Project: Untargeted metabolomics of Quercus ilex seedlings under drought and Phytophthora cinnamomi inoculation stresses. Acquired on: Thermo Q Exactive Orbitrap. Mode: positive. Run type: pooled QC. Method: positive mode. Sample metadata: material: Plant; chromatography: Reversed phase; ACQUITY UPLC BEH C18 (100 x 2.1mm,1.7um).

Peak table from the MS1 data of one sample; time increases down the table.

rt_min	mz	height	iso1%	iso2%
5.86	409.183	6.1e6	21	-
5.86	163.132	5.1e6	-	-
5.86	133.101	5.0e6	-	-
5.86	406.243	4.7e6	21	-
5.86	173.132	3.0e6	-	-
5.86	471.183	3.0e6	22	-
5.86	241.143	1.9e6	-	-
5.86	238.141	1.8e6	-	-
5.86	434.274	1.7e6	-	-
5.86	442.191	1.7e6	-	-
5.86	492.207	1.7e6	-	-
5.86	147.117	1.5e6	-	-
5.86	413.178	1.4e6	-	-
5.86	267.122	1.1e6	-	-
5.86	525.230	1.0e6	-	-
5.86	525.253	9.6e5	-	-
5.87	216.159	5.0e6	-	-
5.87	449.107	2.4e6	-	-
5.87	114.091	2.2e6	-	-
5.87	471.089	1.2e6	-	-
5.87	389.216	1.2e6	-	-
5.87	233.078	1.2e6	-	-
5.87	493.167	9.7e5	-	-
5.88	569.279	6.5e6	31	-
5.88	302.690	5.3e6	35	-
5.88	611.484	5.1e6	34	-
5.88	653.110	3.1e6	-	-
5.88	586.306	3.0e6	-	-
5.88	294.708	2.7e6	-	-
5.88	304.117	2.0e6	-	-
5.88	325.128	1.2e6	-	-
5.88	542.259	9.3e5	-	-
5.90	209.114	4.2e6	12	-
5.90	583.453	4.0e6	31	-
5.90	435.222	3.4e6	23	-
5.90	211.096	2.0e6	-	-
5.91	219.101	4.7e6	12	-
5.91	561.251	4.4e6	28	-
5.91	479.188	1.6e6	-	-
5.91	539.269	1.4e6	-	-
5.91	175.148	1.3e6	-	-
5.91	453.173	1.1e6	-	-
5.91	233.117	1.0e6	-	-
5.91	283.153	1.0e6	-	-
5.91	462.357	1.0e6	-	-
5.92	350.217	5.3e6	17	-
5.92	459.125	3.0e6	-	-
5.92	136.989	1.7e6	-	-
5.92	107.049	1.3e6	-	-
5.92	391.174	1.0e6	-	-
5.94	321.130	4.4e6	-	-
5.94	627.240	4.3e6	33	-
5.94	413.120	3.8e6	-	-
5.94	413.177	3.2e6	19	-
5.94	485.199	1.9e6	24	-
5.94	299.148	1.9e6	-	-
5.94	449.071	1.8e6	-	-
5.94	207.102	1.6e6	-	-
5.94	378.248	1.1e6	-	-
5.94	419.311	1.1e6	-	-
5.94	379.305	1.0e6	-	-
5.94	523.178	9.8e5	-	-
5.95	451.157	5.7e6	22	-
5.95	547.214	3.6e6	26	-
5.95	401.287	3.0e6	22	-
5.95	391.138	2.8e6	-	-
5.95	408.164	2.6e6	-	-
5.95	503.209	1.8e6	25	-
5.95	531.240	1.6e6	-	-
5.95	93.070	1.3e6	-	-
5.95	405.129	1.2e6	-	-
5.95	427.157	1.1e6	-	-
5.95	407.169	1.1e6	-	-
5.95	293.101	9.4e5	-	-
5.95	647.230	8.9e5	-	-
5.96	107.085	6.4e6	9	-
5.96	177.163	5.1e6	-	-
5.96	595.214	4.9e6	37	-
5.96	345.133	4.4e6	-	-
5.96	347.148	4.3e6	-	-
5.96	399.271	4.1e6	23	-
5.96	195.174	3.9e6	-	-
5.96	375.143	3.7e6	-	-
5.96	397.219	3.5e6	-	-
5.96	95.085	2.3e6	-	-
5.96	392.264	1.9e6	-	-
5.96	193.119	1.6e6	-	-
5.96	593.220	1.5e6	-	-
5.96	165.127	1.2e6	-	-
5.96	508.214	1.0e6	-	-
5.96	442.227	9.1e5	-	-
5.98	763.386	8.5e6	42	-
5.98	149.132	7.5e6	-	-
5.98	251.161	5.6e6	15	-
5.98	135.080	5.1e6	-	-
5.98	455.158	2.7e6	-	-
5.98	163.148	2.6e6	-	-
5.98	138.099	2.6e6	-	-
5.98	173.132	2.3e6	-	-
5.98	409.161	1.9e6	-	-
